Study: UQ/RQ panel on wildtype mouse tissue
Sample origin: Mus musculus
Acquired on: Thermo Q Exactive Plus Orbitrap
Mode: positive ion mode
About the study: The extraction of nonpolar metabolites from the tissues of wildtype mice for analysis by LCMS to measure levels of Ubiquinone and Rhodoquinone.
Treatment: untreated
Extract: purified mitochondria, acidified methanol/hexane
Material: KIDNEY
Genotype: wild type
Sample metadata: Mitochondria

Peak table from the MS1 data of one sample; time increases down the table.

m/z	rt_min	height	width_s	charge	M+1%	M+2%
841.510	4.70	1.7e5	3	1	56	-
647.417	4.70	1.7e5	2	-	-	-
663.822	4.70	1.3e5	3	3	102	-
693.420	4.70	9.7e4	2	-	-	-
796.372	4.70	9.5e4	4	-	-	-
685.121	4.70	6.3e4	5	-	-	-
978.770	4.70	5.4e4	7	-	-	-
702.613	4.70	5.1e4	3	-	-	-
810.382	4.70	4.9e4	2	-	-	-
685.052	4.70	4.4e4	5	-	-	-
765.379	4.71	1.8e5	3	-	-	-
663.087	4.71	1.4e5	3	-	-	-
648.422	4.71	1.4e5	5	-	-	-
680.723	4.71	1.1e5	3	-	-	-
743.393	4.71	9.3e4	3	1	55	-
753.425	4.71	7.9e4	3	-	-	-
676.610	4.71	7.1e4	3	-	-	-
742.490	4.71	6.9e4	2	-	-	-
769.388	4.71	6.5e4	2	-	-	-
600.471	4.71	6.2e4	5	-	-	-
735.652	4.71	4.7e4	3	-	-	-
605.422	4.71	4.1e4	3	-	-	-
634.449	4.72	7.9e4	5	-	-	-
734.651	4.72	5.5e4	4	-	-	-
994.720	4.72	4.1e4	8	-	-	-
813.693	4.73	1.7e5	10	-	-	-
943.610	4.73	8.3e4	4	-	-	-
864.651	4.73	7.5e4	6	-	-	-
760.207	4.73	6.4e4	4	-	-	-
863.661	4.74	1.9e5	3	-	-	-
767.576	4.74	1.7e5	3	-	-	-
627.534	4.74	1.7e5	2	-	-	-
674.006	4.74	1.6e5	2	-	-	-
727.577	4.74	1.3e5	2	-	-	-
747.574	4.74	1.2e5	7	-	-	-
908.716	4.74	9.6e4	5	-	-	-
605.515	4.74	8.6e4	3	-	-	-
679.455	4.74	7.4e4	2	-	-	-
637.539	4.74	7.2e4	5	-	-	-
771.659	4.74	7.1e4	5	-	-	-
873.669	4.74	6.6e4	9	-	-	-
987.736	4.74	5.2e4	4	-	-	-
636.592	4.74	4.1e4	4	-	-	-
632.583	4.75	1.8e5	6	1	39	15
957.734	4.75	1.7e5	10	1	65	-
757.636	4.75	1.2e5	4	-	-	-
701.534	4.75	1.2e5	2	-	-	-
871.672	4.75	1.1e5	5	-	-	-
947.695	4.75	9.6e4	2	-	-	-
794.697	4.75	9.0e4	6	-	-	-
903.689	4.75	7.9e4	3	-	-	-
641.544	4.75	7.0e4	5	-	-	-
630.556	4.75	6.9e4	2	-	-	-
654.582	4.75	6.6e4	5	-	-	-
839.643	4.75	6.4e4	10	-	-	-
926.265	4.75	6.0e4	8	-	-	-
642.526	4.75	5.1e4	2	-	-	-
700.600	4.75	4.7e4	5	-	-	-
696.573	4.75	4.3e4	4	-	-	-
741.576	4.76	1.1e5	8	-	-	-
929.748	4.76	1.1e5	5	1	64	-
956.741	4.76	8.3e4	19	-	-	-
600.558	4.76	8.0e4	5	-	-	-
624.600	4.76	5.1e4	8	-	-	-
635.456	4.76	4.0e4	23	-	-	-
715.533	4.77	1.1e5	4	1	72	-
690.626	4.77	9.5e4	6	-	-	-
693.550	4.77	9.0e4	4	-	-	-
860.644	4.77	8.9e4	4	-	-	-
965.705	4.77	7.4e4	6	1	66	-
784.657	4.77	7.0e4	6	-	-	-
613.577	4.77	6.6e4	5	-	-	-
979.706	4.77	6.0e4	3	-	-	-
970.729	4.77	5.8e4	3	-	-	-
674.605	4.77	4.3e4	6	-	-	-
877.630	4.77	4.2e4	4	-	-	-
818.621	4.77	3.9e4	12	-	-	-
799.655	4.78	8.4e4	5	-	-	-
945.719	4.78	6.7e4	7	-	-	-
800.642	4.78	6.2e4	9	-	-	-
784.648	4.78	6.0e4	5	-	-	-
921.753	4.79	1.5e5	2	1	58	-
637.000	4.79	1.1e5	4	1	48	-
881.700	4.79	1.1e5	10	-	-	-
827.645	4.79	1.1e5	6	-	-	-
794.589	4.79	1.1e5	5	-	-	-
633.486	4.79	1.1e5	3	-	-	-
655.573	4.79	1.1e5	6	-	-	-
637.491	4.79	1.0e5	3	2	53	-
841.685	4.79	9.8e4	4	-	-	-
896.739	4.79	8.7e4	10	-	-	-
892.761	4.79	7.3e4	2	-	-	-
945.703	4.79	6.3e4	11	-	-	-
894.739	4.79	6.1e4	4	-	-	-
695.575	4.79	5.9e4	4	-	-	-
817.465	4.79	5.8e4	7	1	72	-
925.273	4.79	5.5e4	31	-	-	-
625.482	4.79	5.3e4	4	-	-	-
716.642	4.79	5.0e4	5	-	-	-
989.717	4.79	5.0e4	10	-	-	-
